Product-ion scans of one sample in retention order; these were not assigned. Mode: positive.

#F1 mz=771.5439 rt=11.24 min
	175.0757 <213>
	182.1823 <210>
	184.0757 <813>
	251.0960 <207>
	261.0828 <367>
	269.1032 <459>
	307.0875 <220>
	515.2905 <210>
	627.4568 <205>
	771.5426 <1000>

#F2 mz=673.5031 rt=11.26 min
	111.1133 <81>
	127.1603 <88>
	177.0720 <150>
	188.0262 <92>
	318.7671 <96>
	369.2288 <83>
	615.4954 <85>
	616.5671 <115>
	670.5814 <118>
	673.5022 <1000>

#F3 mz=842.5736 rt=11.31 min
	184.0703 <341>
	226.9604 <232>
	346.1673 <232>
	360.2228 <142>
	657.4915 <146>
	781.5067 <158>
	838.6800 <144>
	839.6197 <229>
	840.6587 <156>
	842.5751 <1000>

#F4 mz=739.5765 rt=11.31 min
	165.0155 <114>
	251.0893 <361>
	269.1036 <341>
	306.1301 <204>
	308.1490 <1000>
	309.1516 <208>
	310.1545 <118>
	326.1597 <184>
	575.4268 <118>
	576.4244 <140>

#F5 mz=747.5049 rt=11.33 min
	184.0739 <211>
	251.0917 <697>
	269.1059 <393>
	308.1523 <211>
	381.2375 <163>
	635.3896 <161>
	684.5079 <148>
	744.5413 <806>
	745.5478 <562>
	747.5035 <1000>

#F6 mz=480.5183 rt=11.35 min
	119.0669 <52>
	159.0375 <48>
	198.1018 <47>
	226.2551 <46>
	256.2638 <268>
	256.2970 <79>
	258.2792 <48>
	352.7335 <77>
	478.5501 <50>
	480.5181 <1000>

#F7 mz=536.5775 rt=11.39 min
	137.0421 <58>
	242.2451 <64>
	254.2891 <151>
	282.2775 <257>
	283.2818 <134>
	284.2912 <120>
	285.2963 <90>
	296.3232 <52>
	324.6563 <66>
	536.5784 <1000>

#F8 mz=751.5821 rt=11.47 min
	184.0715 <111>
	251.0942 <92>
	256.1343 <141>
	264.2635 <101>
	274.1431 <202>
	302.1387 <93>
	320.1492 <1000>
	321.1521 <145>
	322.1600 <159>
	338.1595 <116>

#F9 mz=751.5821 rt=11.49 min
	246.1488 <136>
	252.0880 <95>
	274.1438 <106>
	302.1356 <202>
	320.1480 <1000>
	321.1523 <172>
	338.1608 <182>
	450.2769 <165>
	712.3852 <101>
	748.5305 <117>

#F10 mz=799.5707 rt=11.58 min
	181.0915 <100>
	184.0754 <109>
	226.9482 <115>
	489.3581 <130>
	521.3647 <83>
	525.4304 <81>
	545.4060 <79>
	796.5681 <87>
	797.5751 <163>
	799.5757 <1000>

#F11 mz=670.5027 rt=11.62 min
	197.0006 <109>
	230.2181 <95>
	311.2957 <117>
	387.2121 <135>
	558.3819 <421>
	558.4579 <147>
	559.3902 <143>
	668.5370 <113>
	668.6152 <96>
	670.5040 <1000>

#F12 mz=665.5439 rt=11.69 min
	175.1295 <209>
	204.1406 <861>
	205.1434 <241>
	249.1334 <145>
	250.1385 <136>
	276.1228 <1000>
	277.1339 <171>
	294.1341 <166>
	446.2532 <139>
	662.6250 <166>

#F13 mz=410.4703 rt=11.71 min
	95.0883 <211>
	104.1107 <160>
	109.1062 <146>
	115.9609 <141>
	164.1228 <141>
	205.1796 <181>
	242.2849 <151>
	311.0020 <125>
	408.3253 <183>
	410.4713 <1000>

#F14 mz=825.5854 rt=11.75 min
	86.0981 <160>
	132.0980 <134>
	151.1155 <132>
	333.2043 <232>
	525.3959 <122>
	634.5012 <126>
	653.4727 <136>
	698.3851 <126>
	767.5759 <142>
	825.5812 <1000>

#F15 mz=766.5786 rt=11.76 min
	117.0703 <163>
	131.1037 <194>
	146.9874 <245>
	164.0075 <255>
	184.0767 <422>
	205.1995 <184>
	279.2375 <160>
	603.5107 <167>
	709.5040 <231>
	766.5792 <1000>

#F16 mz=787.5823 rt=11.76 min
	89.0634 <152>
	184.0714 <1000>
	361.2455 <170>
	531.4506 <179>
	534.0750 <179>
	537.4108 <155>
	783.5721 <208>
	784.5777 <226>
	785.5480 <334>
	785.6086 <184>

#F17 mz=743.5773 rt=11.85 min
	105.0948 <171>
	184.0699 <174>
	264.2680 <364>
	439.3305 <167>
	487.3101 <204>
	576.4827 <183>
	605.5410 <214>
	740.4960 <183>
	741.5555 <303>
	743.5706 <1000>

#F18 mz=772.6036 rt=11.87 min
	184.0757 <796>
	218.9221 <204>
	289.0758 <237>
	307.0781 <237>
	455.3448 <254>
	484.3616 <196>
	612.4595 <330>
	629.5440 <196>
	769.5827 <1000>
	770.5883 <855>

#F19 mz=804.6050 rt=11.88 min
	155.1053 <180>
	184.0731 <556>
	286.1462 <167>
	333.2046 <152>
	547.3974 <180>
	589.4426 <259>
	800.5726 <237>
	801.5818 <1000>
	802.5983 <479>
	804.5934 <303>

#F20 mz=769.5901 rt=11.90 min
	120.9639 <201>
	184.0746 <335>
	195.1028 <220>
	283.0811 <165>
	317.1357 <175>
	342.3057 <212>
	575.4916 <194>
	766.5812 <408>
	767.5541 <246>
	769.5873 <1000>

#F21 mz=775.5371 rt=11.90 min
	184.0741 <1000>
	195.1053 <173>
	222.0836 <168>
	279.0836 <159>
	493.3877 <214>
	520.3332 <159>
	771.5917 <248>
	772.5829 <304>
	773.5804 <282>
	775.5372 <866>

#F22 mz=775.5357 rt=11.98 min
	184.0737 <138>
	267.0856 <222>
	267.1244 <149>
	465.3528 <187>
	717.5244 <132>
	721.4872 <284>
	771.6111 <186>
	773.5552 <144>
	773.6204 <161>
	775.5303 <1000>

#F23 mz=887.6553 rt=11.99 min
	225.1747 <126>
	279.0880 <132>
	381.1553 <128>
	511.3434 <120>
	547.4943 <135>
	822.6271 <166>
	883.5878 <116>
	884.6297 <141>
	885.6583 <216>
	887.6581 <1000>

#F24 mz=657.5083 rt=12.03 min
	176.0966 <97>
	196.9859 <99>
	271.1981 <92>
	290.9512 <111>
	319.2250 <205>
	339.2986 <91>
	378.2430 <92>
	400.2822 <100>
	655.5878 <94>
	657.5051 <1000>

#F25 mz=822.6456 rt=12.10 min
	127.0458 <169>
	184.0742 <145>
	195.1019 <154>
	248.2064 <143>
	284.1292 <161>
	534.3842 <152>
	646.5463 <157>
	649.4128 <161>
	819.6488 <159>
	822.6448 <1000>

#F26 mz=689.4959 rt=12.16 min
	101.0725 <155>
	124.0874 <175>
	133.0892 <170>
	198.8651 <157>
	200.9477 <175>
	215.9147 <186>
	393.2556 <155>
	577.3687 <165>
	578.3687 <253>
	689.4921 <1000>

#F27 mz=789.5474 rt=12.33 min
	184.0710 <125>
	279.0870 <134>
	280.0866 <77>
	297.0950 <177>
	353.1602 <65>
	677.4302 <60>
	730.5269 <88>
	786.5851 <92>
	787.5931 <201>
	789.5481 <1000>

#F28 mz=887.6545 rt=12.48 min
	124.0888 <162>
	132.1140 <158>
	164.1100 <139>
	297.0862 <158>
	307.0763 <262>
	822.6444 <306>
	823.6523 <165>
	884.6193 <473>
	885.6208 <327>
	887.6528 <1000>

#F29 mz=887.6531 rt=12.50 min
	124.0840 <117>
	226.9485 <128>
	307.0796 <151>
	325.0924 <168>
	326.0988 <128>
	344.8788 <153>
	398.0452 <130>
	884.6107 <304>
	885.6235 <287>
	887.6524 <1000>

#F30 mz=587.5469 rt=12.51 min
	147.0114 <212>
	147.1174 <215>
	158.9610 <215>
	168.8883 <189>
	227.9691 <199>
	230.9743 <212>
	483.2192 <186>
	585.5780 <192>
	585.6382 <202>
	587.5453 <1000>

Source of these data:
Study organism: Homo sapiens
Acquired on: maXis
Study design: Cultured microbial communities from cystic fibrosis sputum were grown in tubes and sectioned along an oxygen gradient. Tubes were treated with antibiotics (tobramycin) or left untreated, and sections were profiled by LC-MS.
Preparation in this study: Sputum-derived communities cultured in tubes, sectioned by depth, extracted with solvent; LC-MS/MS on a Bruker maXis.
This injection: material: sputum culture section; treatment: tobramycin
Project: 3D WinCF Tubes
Tags: cystic fibrosis
Repository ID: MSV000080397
